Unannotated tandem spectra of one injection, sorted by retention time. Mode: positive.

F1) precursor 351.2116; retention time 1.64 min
MZ	56.050	72.084	81.033	83.057	97.037	111.023	127.041	130.065	134.057	137.066	149.077	162.087	168.058	191.103	193.968	206.124	211.110	223.090	225.106	226.095	227.108	230.137	233.036	246.070	247.022	252.125	265.096	266.122	282.115	295.144	305.166	308.174	327.166	333.079	334.153	351.212
norm. int.	9	7	7	4	5	5	6	7	4	4	4	4	5	3	4	3	3	4	4	6	6	4	4	6	3	6	4	7	4	3	4	8	5	4	5	100

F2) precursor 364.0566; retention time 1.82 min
MZ	79.085	152.091	152.143	210.155	245.093	251.176	283.005	283.996	329.189	337.051	339.783	340.045	340.179	347.101	347.306	348.312	349.319	350.044	364.058
norm. int.	3	7	2	2	3	2	4	1	7	8	1	1	3	3	13	8	33	1	100

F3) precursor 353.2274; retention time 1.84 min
MZ	70.063	71.089	112.082	159.109	172.143	183.077	193.049	196.087	209.133	210.154	214.165	235.116	241.091	273.134	307.079	325.150	329.228	335.224	336.236	337.227	341.020	353.228
norm. int.	2	3	2	1	2	1	1	1	3	2	5	1	2	1	1	2	1	8	1	3	1	100

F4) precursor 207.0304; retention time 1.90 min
MZ	69.067	71.083	73.046	80.048	83.045	86.091	94.027	95.029	96.084	107.078	111.029	132.072	134.049	136.095	154.061	164.068	165.983	167.061	168.072	169.071	180.008	180.168	181.167	182.963	183.093	190.018	191.001	191.996	192.061	192.997	193.072	195.103	207.029
norm. int.	13	10	14	2	8	9	4	3	10	5	11	8	1	9	11	4	3	15	14	67	17	6	9	8	10	9	36	4	16	28	40	20	100

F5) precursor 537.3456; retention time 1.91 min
MZ	57.066	67.057	83.081	95.086	135.080	146.078	255.118	274.266	335.194	357.158	372.224	405.259	406.229	408.137	408.239	411.269	418.167	428.250	437.321	437.348	438.342	473.100	473.249	479.205	492.230	511.303	519.328	522.419	537.348
norm. int.	10	5	7	5	12	6	4	6	5	3	8	3	3	3	3	3	3	3	11	6	9	7	4	6	3	4	6	3	100

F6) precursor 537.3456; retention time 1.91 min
MZ	91.061	109.095	140.072	169.120	184.072	188.158	198.077	225.151	230.250	232.091	253.074	256.261	263.161	264.128	267.121	271.079	296.237	307.224	315.146	329.145	330.175	333.161	339.119	351.228	370.165	376.653	383.153	406.080	426.252	437.329	438.331	497.136	505.256	519.260	519.348	537.346
norm. int.	11	21	19	7	14	9	9	14	7	14	6	10	6	23	12	14	7	21	15	8	6	14	9	6	7	10	14	6	11	57	17	15	9	7	6	100

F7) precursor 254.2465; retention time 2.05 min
MZ	70.069	71.051	100.077	100.981	119.087	125.074	133.054	140.069	147.074	160.076	161.080	175.001	184.073	195.142	209.119	212.117	228.033	228.162	230.011	237.078	237.111	239.182
norm. int.	19	52	31	10	100	75	15	54	30	6	14	8	43	34	19	44	33	13	34	6	24	13

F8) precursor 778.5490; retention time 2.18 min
MZ	57.087	83.104	89.078	90.083	117.114	127.166	133.108	138.078	161.141	175.123	177.133	215.221	220.151	221.173	223.173	259.247	260.250	265.201	272.285	345.328	391.314	398.263	443.211	444.214	467.304	545.818	567.420	629.452	713.100	761.532	762.192	762.412	762.527	762.717	764.532	778.555
norm. int.	23	9	36	11	19	5	44	4	4	12	19	17	6	6	11	9	3	3	8	2	3	4	4	7	5	4	3	4	4	30	2	3	13	2	3	100

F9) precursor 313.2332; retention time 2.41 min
MZ	106.088	121.099	163.120	245.092	255.237	296.180	296.775	297.299
norm. int.	40	38	100	88	18	55	16	97

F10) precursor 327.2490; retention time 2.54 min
MZ	86.079	177.132	300.195	310.336
norm. int.	44	30	28	100

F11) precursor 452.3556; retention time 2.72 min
MZ	87.045	141.158	239.148	243.233	249.133	260.199	281.154	283.159	322.283	323.186	324.278	383.002	435.322	435.372	436.361	437.344	452.355
norm. int.	100	27	15	5	3	2	28	3	21	10	10	10	6	10	5	17	69

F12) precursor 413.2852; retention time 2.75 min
MZ	73.066	88.093	113.115	192.117	211.167	252.290	274.123	302.322	312.351	327.995	354.341	363.335	399.297	400.996	411.081
norm. int.	92	100	25	81	70	31	39	53	34	71	81	58	65	69	19

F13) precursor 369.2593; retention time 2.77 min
MZ	215.183	240.245	265.233	283.262	351.349	356.075	367.432	369.261
norm. int.	8	3	1	12	4	3	1	100

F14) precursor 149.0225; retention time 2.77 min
MZ	87.046	90.062	91.027	93.035	107.087	121.025	121.063	149.025
norm. int.	5	9	6	34	5	16	5	100

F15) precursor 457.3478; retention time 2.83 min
MZ	262.131	282.271	290.164	425.009	443.332	457.349
norm. int.	4	3	7	2	1	100

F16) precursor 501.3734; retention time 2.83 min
MZ	176.103	501.373
norm. int.	18	100

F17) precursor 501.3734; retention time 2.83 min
MZ	109.108	199.101	219.167	247.077	251.109	291.249	310.669	331.271	336.280	343.722	400.973	408.428	444.306	459.210	467.229	475.323	483.296	485.267	486.387	501.371
norm. int.	5	7	29	3	8	3	2	7	6	17	7	7	7	16	7	3	8	5	3	100

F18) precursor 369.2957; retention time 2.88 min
MZ	206.030	369.295
norm. int.	15	100

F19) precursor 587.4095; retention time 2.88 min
MZ	211.153	245.224	274.152	285.301	460.247	461.368	512.315	585.558	587.410
norm. int.	2	10	5	1	3	2	3	1	100

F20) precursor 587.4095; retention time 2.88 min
MZ	219.167	307.254	308.298	400.267	406.325	458.173	463.249	494.173	496.220	554.320	583.995	587.408
norm. int.	4	5	3	1	4	4	3	3	5	5	3	100

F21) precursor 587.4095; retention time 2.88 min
MZ	57.054	57.068	68.057	103.039	175.111	176.141	186.089	192.104	240.112	266.218	270.284	282.285	284.287	285.309	288.000	288.094	301.108	313.337	331.164	340.361	377.321	388.917	473.313	531.231	584.915	587.408
norm. int.	5	12	8	9	8	5	2	5	9	4	21	3	8	4	3	4	2	7	4	2	5	2	3	4	3	100

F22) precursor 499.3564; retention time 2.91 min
MZ	208.229	242.241	256.266	267.106	269.235	270.252	281.049	283.261	323.268	427.286	427.329	464.245	470.315	496.589	499.359
norm. int.	7	17	6	14	8	3	15	5	19	5	3	7	8	2	100

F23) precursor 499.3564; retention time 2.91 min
MZ	87.045	169.046	171.101	177.128	210.109	219.131	219.167	230.250	256.260	257.266	258.231	259.218	269.239	269.255	270.249	275.270	281.043	283.260	296.161	313.305	330.258	402.192	425.261	457.185	463.175	464.419	480.260	482.368	499.363
norm. int.	10	12	5	7	10	10	18	3	42	5	12	8	16	10	47	8	18	2	5	6	6	4	13	10	4	12	6	4	100

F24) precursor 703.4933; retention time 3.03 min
MZ	639.337	687.502	703.495
norm. int.	3	6	100

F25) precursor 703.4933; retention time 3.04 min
MZ	382.264	432.239	524.252	650.348	660.538	703.495
norm. int.	7	16	10	2	19	100

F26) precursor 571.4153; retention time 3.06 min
MZ	295.235	390.210	395.329	521.634	529.330	565.397	571.420
norm. int.	3	2	2	4	5	6	100

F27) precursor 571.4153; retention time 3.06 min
MZ	63.900	83.085	238.116	447.226	463.161	519.234	568.466	571.416
norm. int.	1	2	2	1	5	3	1	100

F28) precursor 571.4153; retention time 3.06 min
MZ	81.070	83.082	129.046	212.246	251.148	296.288	318.302	395.214	513.407	571.411
norm. int.	9	14	8	17	9	20	14	5	10	100

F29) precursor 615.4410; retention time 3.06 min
MZ	78.039	137.058	181.087	201.156	242.278	375.090	450.134	521.403	600.212	615.445
norm. int.	2	9	21	22	14	8	9	10	18	100

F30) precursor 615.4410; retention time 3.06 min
MZ	72.080	159.113	221.192	237.121	242.283	251.192	335.343	343.291	376.259	402.290	464.240	542.939	558.406	578.045	598.854	615.442
norm. int.	11	26	6	14	15	5	13	7	8	32	9	11	17	3	6	100

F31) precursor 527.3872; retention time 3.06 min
MZ	256.265	473.295	491.258	524.495	527.391
norm. int.	2	1	1	1	100

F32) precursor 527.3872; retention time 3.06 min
MZ	133.085	243.115	245.121	251.165	257.268	297.150	298.249	310.242	318.298	337.264	339.280	357.306	391.272	394.963	444.400	473.276	473.305	474.277	474.307	475.294	489.411	511.338	527.394
norm. int.	4	4	1	1	4	5	2	1	3	1	3	2	3	1	5	4	1	2	2	2	2	1	100

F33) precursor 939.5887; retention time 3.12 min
MZ	219.185	330.236	939.597
norm. int.	1	1	100

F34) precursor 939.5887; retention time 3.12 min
MZ	74.037	478.338	639.424	877.381	935.484	937.326	937.740	939.598
norm. int.	2	1	1	1	1	1	1	100

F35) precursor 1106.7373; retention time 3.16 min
MZ	695.211	838.814	1025.522	1100.389	1101.491	1106.745
norm. int.	1	1	1	1	1	100

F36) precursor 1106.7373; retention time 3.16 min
MZ	639.356	683.367	753.514	931.672	1061.252	1062.717	1072.907	1102.559	1106.746
norm. int.	1	1	1	1	1	1	1	1	100

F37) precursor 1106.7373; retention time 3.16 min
MZ	57.032	140.065	207.093	336.181	375.228	376.255	433.261	477.264	577.538	592.323	600.447	647.380	683.377	692.380	814.602	838.476	860.605	959.665	960.686	1063.700	1078.738	1100.940	1102.065	1106.745
norm. int.	1	1	1	2	2	1	1	1	1	1	1	1	1	1	1	1	1	2	1	1	1	1	1	100

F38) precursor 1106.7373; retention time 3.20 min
MZ	63.932	974.249	974.818	1100.334	1106.749
norm. int.	4	1	2	1	100

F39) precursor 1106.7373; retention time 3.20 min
MZ	163.048	566.911	647.371	661.382	941.673	949.792	1003.607	1006.435	1099.703	1101.343	1106.745
norm. int.	1	1	2	3	1	2	1	1	1	2	100

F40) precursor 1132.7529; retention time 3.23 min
MZ	343.208	391.235	619.567	668.496	739.599	886.604	939.711	1127.626	1132.760
norm. int.	1	4	1	1	1	1	1	1	100

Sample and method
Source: Antarctic bacteria
Instrument: Agilent QTOF
Preparation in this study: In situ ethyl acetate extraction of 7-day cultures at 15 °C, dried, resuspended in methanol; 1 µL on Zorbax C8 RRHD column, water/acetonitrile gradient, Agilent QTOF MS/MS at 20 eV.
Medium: YEME
Treatment: sodium nitroprusside (SNP)
Study: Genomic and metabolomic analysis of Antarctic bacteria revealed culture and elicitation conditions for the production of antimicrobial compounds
